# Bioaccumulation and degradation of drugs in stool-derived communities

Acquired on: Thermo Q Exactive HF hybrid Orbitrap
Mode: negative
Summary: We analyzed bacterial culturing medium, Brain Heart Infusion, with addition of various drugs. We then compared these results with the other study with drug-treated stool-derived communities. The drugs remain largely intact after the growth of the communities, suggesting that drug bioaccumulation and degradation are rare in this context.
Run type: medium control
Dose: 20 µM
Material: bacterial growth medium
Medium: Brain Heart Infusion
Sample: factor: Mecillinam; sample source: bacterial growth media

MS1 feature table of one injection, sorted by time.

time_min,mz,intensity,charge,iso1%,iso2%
0.57,285.182,8.2e5,1,14,-
0.57,250.109,5.2e5,1,19,-
0.57,71.013,3.0e5,-,-,-
0.57,252.948,1.8e5,-,-,-
0.57,315.099,1.8e5,-,-,-
0.57,278.103,1.4e5,-,-,-
0.57,271.167,9.5e5,-,-,-
0.57,153.030,7.8e5,-,-,-
0.57,167.034,7.6e5,1,9,-
0.57,182.009,5.8e5,-,-,-
0.57,275.140,4.6e5,-,-,-
0.57,185.042,4.0e5,-,-,-
0.57,205.073,3.8e5,-,-,-
0.57,249.153,2.5e5,-,-,-
0.57,249.008,1.9e5,-,-,-
0.57,341.112,1.9e5,-,-,-
0.57,309.125,1.8e5,-,-,-
0.57,321.146,1.8e5,-,-,-
0.57,437.291,1.7e5,-,-,-
0.57,109.040,1.7e5,-,-,-
0.57,305.151,1.4e5,-,-,-
0.57,189.113,1.4e5,-,-,-
0.58,197.045,8.0e5,-,-,-
0.58,216.980,5.1e5,-,-,-
0.58,273.088,3.7e5,-,-,-
0.58,143.051,2.4e5,-,-,-
0.58,257.984,2.2e5,-,-,-
0.58,199.978,1.9e5,-,-,-
0.58,171.066,1.8e5,-,-,-
0.58,326.209,1.5e5,-,-,-
0.58,217.072,1.3e5,-,-,-
0.59,159.066,5.2e5,-,-,-
0.59,207.051,3.0e5,-,-,-
0.59,147.044,2.6e5,-,-,-
0.59,274.093,2.2e5,-,-,-
0.59,197.056,1.4e5,-,-,-
0.59,255.129,6.6e5,-,-,-
0.59,232.028,6.3e5,-,-,-
0.59,317.172,3.4e5,-,-,-
0.59,199.072,3.1e5,-,-,-
0.59,301.974,2.9e5,-,-,-
0.59,333.028,2.6e5,-,-,-
0.59,184.043,2.1e5,-,-,-
0.59,345.081,2.1e5,-,-,-
0.59,250.942,1.6e5,-,-,-
0.59,290.161,1.6e5,-,-,-
0.59,271.109,1.6e5,-,-,-
0.59,224.056,1.6e5,-,-,-
0.59,179.046,1.4e5,-,-,-
0.59,286.141,1.3e5,-,-,-
0.60,84.950,1.5e6,-,-,-
0.60,382.199,1.5e6,1,23,-
0.60,186.023,1.2e6,-,-,-
0.60,260.970,1.1e6,-,-,-
0.60,229.033,8.4e5,-,-,-
0.60,220.098,7.9e5,1,18,-
0.60,257.114,7.8e5,-,-,-
0.60,323.098,6.9e5,-,-,-
0.60,228.034,6.8e5,-,-,-
0.60,295.086,4.4e5,-,-,-
0.60,303.156,3.9e5,-,-,-
0.60,279.109,3.8e5,-,-,-
0.60,198.077,3.7e5,-,-,-
0.60,244.029,3.3e5,-,-,-
0.60,128.071,3.1e5,-,-,-
0.60,108.045,3.1e5,-,-,-
0.60,202.072,3.0e5,-,-,-
0.60,451.293,2.6e5,-,-,-
0.60,283.166,2.4e5,-,-,-
0.60,123.019,2.3e5,-,-,-
0.60,421.162,2.0e5,-,-,-
0.60,245.007,2.0e5,-,-,-
0.60,216.124,1.9e5,-,-,-
0.60,334.151,1.7e5,-,-,-
0.60,197.022,1.5e5,-,-,-
0.60,202.090,1.3e5,-,-,-
0.60,289.974,1.3e5,-,-,-
0.60,220.061,1.3e5,-,-,-
0.61,142.032,1.2e6,-,-,-
0.61,272.093,3.9e5,-,-,-
0.61,339.156,2.6e5,-,-,-
0.61,241.029,2.5e5,-,-,-
0.61,245.097,2.3e5,-,-,-
0.61,180.030,2.3e5,-,-,-
0.61,175.097,2.2e5,-,-,-
0.61,264.019,2.0e5,-,-,-
0.61,295.130,1.7e5,-,-,-
0.61,209.082,1.7e5,-,-,-
0.61,303.138,1.5e5,-,-,-
0.61,528.255,1.5e5,-,-,-
0.61,140.071,1.5e5,-,-,-
0.61,278.140,1.4e5,-,-,-
0.61,146.987,1.3e5,-,-,-
0.61,202.964,4.9e5,-,-,-
0.61,78.985,4.3e5,-,-,-
0.61,262.109,3.5e5,-,-,-
0.61,171.027,3.4e5,-,-,-
0.61,204.070,2.6e5,-,-,-
0.61,164.986,2.3e5,-,-,-
0.61,185.962,2.1e5,-,-,-
0.61,182.082,1.3e5,-,-,-
0.62,257.151,1.2e6,1,12,-
0.62,180.981,4.7e5,-,-,-
0.62,125.024,4.4e5,-,-,-
0.62,206.996,4.2e5,-,-,-
0.62,212.038,2.5e5,-,-,-
0.62,240.085,2.4e5,-,-,-
0.62,111.957,2.0e5,-,-,-
0.62,371.144,1.5e5,-,-,-
0.63,288.109,3.0e5,-,-,-
0.63,445.194,2.4e5,-,-,-
0.63,293.097,2.2e5,-,-,-
0.63,191.855,2.0e5,-,-,-
0.63,286.091,1.9e5,-,-,-
0.63,188.998,1.8e5,-,-,-
0.63,345.203,1.7e5,-,-,-
0.63,236.831,1.6e5,-,-,-
0.64,139.051,8.7e5,-,-,-
0.64,257.076,2.3e5,-,-,-
0.64,112.982,1.9e5,-,-,-
0.64,318.028,1.6e5,-,-,-
0.64,230.067,1.3e5,-,-,-
0.64,320.146,1.4e6,-,-,-
0.64,189.858,1.2e6,-,-,-
0.64,144.045,7.5e5,-,-,-
0.64,334.162,5.5e5,-,-,-
0.64,178.965,3.9e5,-,-,-
0.64,394.141,2.0e5,-,-,-
0.65,411.131,3.9e5,-,-,-
0.65,235.093,3.5e5,-,-,-
0.65,349.137,3.2e5,-,-,-
0.65,352.009,2.6e5,-,-,-
0.65,404.105,2.1e5,-,-,-
0.65,334.126,1.8e5,-,-,-
0.65,139.039,1.7e5,-,-,-
0.65,265.847,1.3e5,-,-,-
0.66,195.935,6.1e5,-,-,-
0.66,366.152,4.6e5,-,-,-
0.66,141.867,2.2e5,-,-,-
0.66,241.966,2.1e5,-,-,-
0.66,172.007,1.8e5,-,-,-
0.66,322.105,1.6e5,-,-,-
0.66,131.034,1.3e6,-,-,-
0.66,145.050,1.1e6,-,-,-
0.66,248.922,1.0e6,-,-,-
0.66,290.869,8.0e5,-,-,-
0.66,212.884,5.5e5,-,-,-
0.66,263.850,3.4e5,-,-,-
0.66,245.895,3.3e5,-,-,-
0.66,129.975,2.0e5,-,-,-
0.66,364.173,1.7e5,-,-,-
0.66,112.971,1.6e5,-,-,-
0.66,249.922,1.4e5,-,-,-
0.66,95.934,1.4e5,-,-,-
0.66,185.865,1.3e5,-,-,-
0.67,224.909,5.6e5,-,-,-
0.67,264.088,5.3e5,1,13,-
0.67,306.131,3.9e5,-,-,-
0.67,122.893,3.0e5,-,-,-
0.67,141.055,2.3e5,-,-,-
0.67,163.928,2.1e5,-,-,-
0.68,207.918,5.4e5,-,-,-
0.68,102.985,5.4e5,-,-,-
0.68,184.007,2.1e5,-,-,-
0.68,60.475,1.5e5,-,-,-
0.69,239.904,1.1e6,-,-,-
0.69,114.055,9.4e5,-,-,-
0.69,168.886,9.4e5,-,-,-
0.69,149.027,9.4e5,-,-,-
0.69,103.919,3.3e5,-,-,-
0.69,195.953,3.0e5,-,-,-
0.69,170.884,2.8e5,-,-,-
0.69,162.939,2.8e5,-,-,-
0.69,215.880,2.1e5,-,-,-
0.69,257.819,2.0e5,-,-,-
0.69,308.966,1.9e5,-,-,-
0.69,278.068,1.7e5,-,-,-
0.69,364.137,1.5e5,-,-,-
0.69,140.017,1.3e5,-,-,-
0.69,230.103,1.6e6,1,11,-
0.69,195.906,1.6e6,-,-,-
0.69,124.040,1.3e6,-,-,-
0.69,239.067,1.1e6,-,-,-
0.69,320.110,4.8e5,-,-,-
0.69,337.993,4.1e5,-,-,-
0.69,240.902,3.1e5,-,-,-
0.69,186.897,3.0e5,-,-,-
0.69,388.136,2.9e5,-,-,-
0.69,213.916,2.9e5,-,-,-
0.69,349.116,2.8e5,-,-,-
0.69,255.822,2.3e5,-,-,-
0.69,121.076,2.2e5,-,-,-
0.69,292.896,2.0e5,-,-,-
0.69,231.943,1.9e5,-,-,-
0.69,351.918,1.8e5,-,-,-
0.69,352.119,1.7e5,-,-,-
0.69,208.856,1.6e5,-,-,-
0.69,368.146,1.6e5,-,-,-
0.69,149.912,1.5e5,-,-,-
0.69,60.474,1.4e5,-,-,-
